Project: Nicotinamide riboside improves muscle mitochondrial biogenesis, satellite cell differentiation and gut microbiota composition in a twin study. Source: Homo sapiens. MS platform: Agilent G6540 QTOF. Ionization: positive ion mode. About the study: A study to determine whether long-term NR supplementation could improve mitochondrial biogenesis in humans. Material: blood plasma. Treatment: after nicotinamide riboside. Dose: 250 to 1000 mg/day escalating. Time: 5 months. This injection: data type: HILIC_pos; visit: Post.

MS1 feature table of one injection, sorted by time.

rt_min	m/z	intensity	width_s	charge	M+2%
4.91	144.102	1.6e3	7	-	-
4.91	469.390	6.5e2	4	-	-
4.91	450.317	5.9e2	12	-	-
4.91	414.266	4.7e2	9	-	-
4.91	145.076	4.5e2	5	-	-
4.92	488.871	1.1e3	11	-	-
4.92	420.884	1.1e3	10	-	-
4.92	692.830	9.2e2	12	-	-
4.92	540.445	8.9e2	34	-	-
4.92	391.340	5.3e2	4	-	-
4.92	422.879	5.0e2	9	-	-
4.92	762.810	4.9e2	6	-	-
4.92	676.863	4.2e2	7	-	-
4.92	702.531	4.0e2	16	-	-
4.93	556.856	1.2e3	11	-	-
4.93	760.819	9.3e2	12	-	-
4.93	364.339	9.1e2	12	-	-
4.93	336.313	6.0e2	23	-	-
4.93	156.041	5.8e2	6	-	-
4.93	239.147	5.6e2	5	-	-
4.93	193.142	5.1e2	10	-	-
4.93	615.484	4.0e2	16	-	-
4.93	513.415	3.9e2	11	-	-
4.93	262.253	3.8e2	9	-	-
4.94	828.806	1.0e3	10	-	-
4.94	309.229	4.6e2	7	-	-
4.94	311.313	4.2e2	18	-	-
4.94	830.803	3.9e2	10	-	-
4.95	338.340	1.3e3	9	-	-
4.95	284.294	9.0e2	14	-	-
4.95	380.333	7.8e2	4	-	-
4.95	199.129	6.4e2	7	-	-
4.95	558.857	5.0e2	6	-	-
4.95	312.325	4.3e2	7	-	-
4.96	624.844	1.0e3	11	-	-
4.96	584.471	9.0e2	16	1	-
4.96	600.465	7.3e2	20	-	-
4.96	218.919	6.8e2	7	-	-
4.96	354.892	5.1e2	4	-	-
4.97	103.955	1.8e3	14	-	-
4.97	216.922	1.7e3	12	-	-
4.97	512.414	1.3e3	40	-	-
4.97	439.382	7.9e2	24	-	-
4.97	490.866	5.2e2	11	-	-
4.98	109.076	4.2e2	12	-	-
4.99	394.352	2.4e3	92	-	-
4.99	413.266	1.4e3	13	-	-
4.99	266.223	5.6e2	4	-	-
4.99	265.962	4.3e2	5	-	-
5.00	139.123	1.3e3	9	-	-
5.00	352.896	1.1e3	9	-	-
5.00	360.325	7.4e2	4	-	-
5.00	537.537	5.3e2	9	-	-
5.00	450.320	5.1e2	3	-	-
5.00	410.855	4.3e2	4	-	-
5.01	226.158	5.5e2	17	-	-
5.01	82.944	4.7e2	4	-	-
5.01	136.111	4.5e2	7	-	-
5.02	174.124	6.8e2	22	-	-
5.02	370.953	5.6e2	4	-	-
5.02	407.328	3.9e2	10	-	-
5.03	280.987	2.0e3	5	-	-
5.03	377.326	7.0e2	9	-	-
5.03	538.983	6.9e2	3	-	-
5.03	628.957	4.2e2	2	-	-
5.04	242.284	2.6e3	153	-	-
5.04	783.028	2.4e3	3	1	-
5.04	482.404	2.3e3	50	-	-
5.04	761.045	2.1e3	3	-	-
5.04	496.420	1.2e3	43	-	-
5.04	178.087	1.1e3	3	-	-
5.04	382.379	1.0e3	13	-	-
5.04	156.078	4.9e2	4	-	-
5.04	378.328	4.8e2	7	-	-
5.04	199.180	4.0e2	4	-	-
5.05	259.005	2.2e3	3	-	-
5.05	526.431	1.9e3	92	-	-
5.05	468.389	1.3e3	38	-	-
5.05	288.290	1.2e3	18	-	-
5.05	215.139	8.7e2	16	-	-
5.05	326.992	8.1e2	4	-	-
5.05	396.039	7.8e2	2	-	-
5.05	470.997	7.4e2	4	-	-
5.05	460.968	5.8e2	3	-	-
5.05	840.986	5.3e2	2	-	-
5.05	272.956	4.1e2	4	-	-
5.06	570.456	1.4e3	49	-	-
5.06	270.958	1.1e3	5	-	-
5.06	348.975	9.7e2	5	-	-
5.06	243.288	7.6e2	4	-	-
5.06	114.055	6.8e2	4	-	-
5.06	162.125	4.2e2	4	-	-
5.07	338.342	2.2e3	9	-	-
5.07	241.155	1.8e3	26	-	-
5.07	223.155	7.2e2	12	-	-
5.07	658.508	6.4e2	24	-	-
5.07	237.233	4.8e2	20	-	-
5.08	158.067	1.0e3	4	-	-
5.08	125.032	9.3e2	2	-	-
5.08	707.490	6.6e2	2	-	-
